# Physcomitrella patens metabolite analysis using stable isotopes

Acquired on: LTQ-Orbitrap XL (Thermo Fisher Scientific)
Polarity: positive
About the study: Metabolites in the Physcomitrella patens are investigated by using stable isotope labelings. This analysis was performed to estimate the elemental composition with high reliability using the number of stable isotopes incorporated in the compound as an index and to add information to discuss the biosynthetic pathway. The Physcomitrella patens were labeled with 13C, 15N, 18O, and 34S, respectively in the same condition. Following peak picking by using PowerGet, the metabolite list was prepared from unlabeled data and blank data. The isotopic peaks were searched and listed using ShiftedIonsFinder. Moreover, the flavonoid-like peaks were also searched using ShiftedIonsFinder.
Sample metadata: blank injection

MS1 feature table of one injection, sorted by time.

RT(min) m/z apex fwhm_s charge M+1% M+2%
7.85 194.042 5.6e3 174 - - -
7.85 293.855 4.2e3 49 - - -
7.85 295.013 4.0e3 43 - - -
7.89 456.919 6.9e3 41 - - -
7.89 198.218 5.9e3 41 - - -
7.89 189.962 5.2e3 144 - - -
7.89 378.911 4.4e3 175 - - -
7.89 131.162 3.9e3 166 - - -
7.94 169.086 6.3e3 411 - - -
7.94 408.788 4.5e3 51 - - -
7.98 303.884 1.6e4 100 - - -
8.07 224.948 6.3e3 434 - - -
8.11 304.892 2.8e4 522 - - -
8.11 195.084 9.9e3 28 - - -
8.11 202.180 5.9e3 74 - - -
8.15 176.972 4.2e3 36 - - -
8.15 410.895 4.1e3 141 - - -
8.24 217.957 1.9e4 74 - - -
8.24 578.301 4.1e3 13 - - -
8.28 310.053 4.6e3 268 - - -
8.28 302.896 3.8e3 141 - - -
8.32 222.951 1.7e4 473 - - -
8.32 195.084 9.0e3 13 - - -
8.32 232.976 8.6e3 20 - - -
8.36 210.964 4.9e3 185 - - -
8.41 242.035 4.2e3 118 - - -
8.45 232.991 3.8e3 67 - - -
8.71 153.091 3.9e3 475 - - -
8.75 283.263 2.0e4 721 - - -
8.75 176.972 4.5e3 54 - - -
8.84 232.974 7.2e3 59 - - -
8.92 202.144 4.6e3 353 - - -
9.01 232.976 1.2e4 16 - - -
9.05 175.036 5.3e3 508 - - -
9.10 227.201 6.4e3 330 - - -
9.10 185.154 4.5e3 598 - - -
9.10 196.097 4.3e3 206 - - -
9.14 232.988 5.9e3 49 - - -
9.14 187.097 4.5e3 534 - - -
9.18 181.011 1.3e4 240 - - -
9.18 176.927 4.8e3 178 - - -
9.22 245.045 2.0e4 312 - - -
9.22 159.102 6.3e3 367 - - -
9.22 198.215 5.7e3 64 - - -
9.22 471.247 4.3e3 44 - - -
9.22 155.003 4.2e3 195 - - -
9.22 1321.986 4.0e3 245 - - -
9.22 213.185 3.8e3 312 - - -
9.31 176.930 5.6e3 90 - - -
9.31 169.122 4.3e3 552 - - -
9.35 204.967 4.5e3 159 - - -
9.35 192.957 3.8e3 121 - - -
9.39 232.154 8.5e3 593 - - -
9.39 228.034 7.0e3 268 - - -
9.39 230.175 5.0e3 470 - - -
9.48 236.975 4.6e3 390 - - -
9.52 195.084 8.5e3 44 - - -
9.65 150.058 5.1e3 325 - - -
9.65 173.154 4.0e3 480 - - -
9.78 252.011 1.3e4 358 - - -
9.78 269.248 6.4e3 529 - - -
9.78 157.122 5.8e3 344 - - -
9.78 127.112 5.2e3 187 - - -
9.78 151.112 4.3e3 265 - - -
9.78 330.007 3.8e3 268 - - -
9.82 186.981 5.9e3 501 - - -
9.82 127.039 5.0e3 129 - - -
9.82 229.032 4.6e3 353 - - -
9.82 192.953 4.6e3 250 - - -
9.87 172.170 1.6e4 369 - - -
9.87 137.133 7.4e3 332 - - -
9.87 190.995 7.3e3 419 - - -
9.87 145.122 4.6e3 385 - - -
9.91 179.070 1.8e4 278 - - -
9.91 171.138 1.0e4 663 - - -
9.91 205.086 8.7e3 636 - - -
9.91 145.930 8.6e3 111 - - -
9.91 189.958 7.6e3 123 - - -
9.91 256.154 6.9e3 505 - - -
9.91 272.258 6.2e3 227 - - -
9.91 226.954 6.0e3 64 - - -
9.91 210.968 4.4e3 131 - - -
9.95 119.107 1.8e4 1338 - - -
9.95 154.159 1.7e4 288 - - -
9.95 134.987 1.1e4 106 - - -
9.95 283.983 9.9e3 283 - - -
9.95 143.143 9.5e3 152 - - -
9.95 176.959 5.3e3 280 - - -
9.95 204.159 5.0e3 118 - - -
9.95 111.117 4.5e3 190 - - -
9.99 129.127 1.5e4 306 - - -
9.99 135.945 1.3e4 185 - - -
9.99 141.091 6.4e3 523 - - -
9.99 271.227 5.6e3 28 - - -
9.99 164.948 5.3e3 46 - - -
10.04 219.949 2.8e4 265 - - -
10.04 163.940 1.9e4 108 - - -
10.04 255.988 1.8e4 206 - - -
10.04 146.938 1.4e4 51 - - -
10.04 136.953 1.3e4 46 - - -
